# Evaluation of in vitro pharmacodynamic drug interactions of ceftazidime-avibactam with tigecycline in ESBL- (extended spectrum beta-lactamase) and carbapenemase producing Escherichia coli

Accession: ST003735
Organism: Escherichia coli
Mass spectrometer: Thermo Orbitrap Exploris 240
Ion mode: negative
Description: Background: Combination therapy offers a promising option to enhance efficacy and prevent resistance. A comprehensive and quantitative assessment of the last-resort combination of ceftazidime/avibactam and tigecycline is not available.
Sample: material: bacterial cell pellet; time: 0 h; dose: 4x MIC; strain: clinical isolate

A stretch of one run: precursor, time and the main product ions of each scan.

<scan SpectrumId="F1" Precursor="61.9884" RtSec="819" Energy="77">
<peak_list>
<peak mz="61.988" intensity="100"/>
<peak mz="45.994" intensity="7"/>
</peak_list>
</scan>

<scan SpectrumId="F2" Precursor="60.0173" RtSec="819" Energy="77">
<peak_list>
<peak mz="60.017" intensity="100"/>
<peak mz="59.014" intensity="1"/>
</peak_list>
</scan>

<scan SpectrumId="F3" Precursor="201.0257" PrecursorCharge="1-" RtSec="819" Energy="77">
<peak_list>
<peak mz="59.014" intensity="100"/>
<peak mz="157.037" intensity="7"/>
<peak mz="47.640" intensity="5"/>
<peak mz="119.000" intensity="5"/>
<peak mz="145.705" intensity="4"/>
<peak mz="185.650" intensity="4"/>
<peak mz="58.857" intensity="4"/>
<peak mz="54.086" intensity="4"/>
</peak_list>
</scan>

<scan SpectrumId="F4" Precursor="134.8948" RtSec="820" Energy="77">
<peak_list>
<peak mz="134.895" intensity="100"/>
<peak mz="99.926" intensity="16"/>
<peak mz="58.068" intensity="2"/>
</peak_list>
</scan>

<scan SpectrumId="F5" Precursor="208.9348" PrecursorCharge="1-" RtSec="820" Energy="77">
<peak_list>
<peak mz="159.233" intensity="100"/>
<peak mz="111.427" intensity="95"/>
<peak mz="51.094" intensity="91"/>
</peak_list>
</scan>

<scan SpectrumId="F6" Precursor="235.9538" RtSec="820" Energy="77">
<peak_list>
<peak mz="59.014" intensity="100"/>
<peak mz="95.079" intensity="35"/>
<peak mz="80.753" intensity="26"/>
<peak mz="64.298" intensity="25"/>
<peak mz="59.467" intensity="24"/>
<peak mz="69.714" intensity="23"/>
<peak mz="63.528" intensity="22"/>
<peak mz="69.796" intensity="20"/>
</peak_list>
</scan>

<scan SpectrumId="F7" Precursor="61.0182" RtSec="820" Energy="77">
<peak_list>
<peak mz="61.018" intensity="100"/>
</peak_list>
</scan>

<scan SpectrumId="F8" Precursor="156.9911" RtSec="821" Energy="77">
<peak_list>
<peak mz="59.014" intensity="100"/>
<peak mz="49.037" intensity="8"/>
<peak mz="70.095" intensity="7"/>
</peak_list>
</scan>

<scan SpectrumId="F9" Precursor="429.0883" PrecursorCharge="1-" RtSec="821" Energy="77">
<peak_list>
<peak mz="128.036" intensity="100"/>
<peak mz="143.047" intensity="67"/>
<peak mz="304.060" intensity="37"/>
<peak mz="160.008" intensity="32"/>
<peak mz="232.035" intensity="30"/>
<peak mz="405.171" intensity="30"/>
<peak mz="128.960" intensity="29"/>
<peak mz="272.088" intensity="28"/>
<peak mz="120.879" intensity="27"/>
<peak mz="209.909" intensity="27"/>
</peak_list>
</scan>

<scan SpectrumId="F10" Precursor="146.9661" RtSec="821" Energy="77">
<peak_list>
<peak mz="61.988" intensity="100"/>
<peak mz="45.994" intensity="4"/>
</peak_list>
</scan>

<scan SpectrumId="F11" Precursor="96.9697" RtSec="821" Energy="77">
<peak_list>
<peak mz="78.959" intensity="100"/>
<peak mz="96.970" intensity="31"/>
<peak mz="79.958" intensity="21"/>
</peak_list>
</scan>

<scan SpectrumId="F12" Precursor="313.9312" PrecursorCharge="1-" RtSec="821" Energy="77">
<peak_list>
<peak mz="61.988" intensity="100"/>
<peak mz="157.042" intensity="18"/>
<peak mz="58.982" intensity="17"/>
<peak mz="177.782" intensity="17"/>
<peak mz="116.068" intensity="14"/>
</peak_list>
</scan>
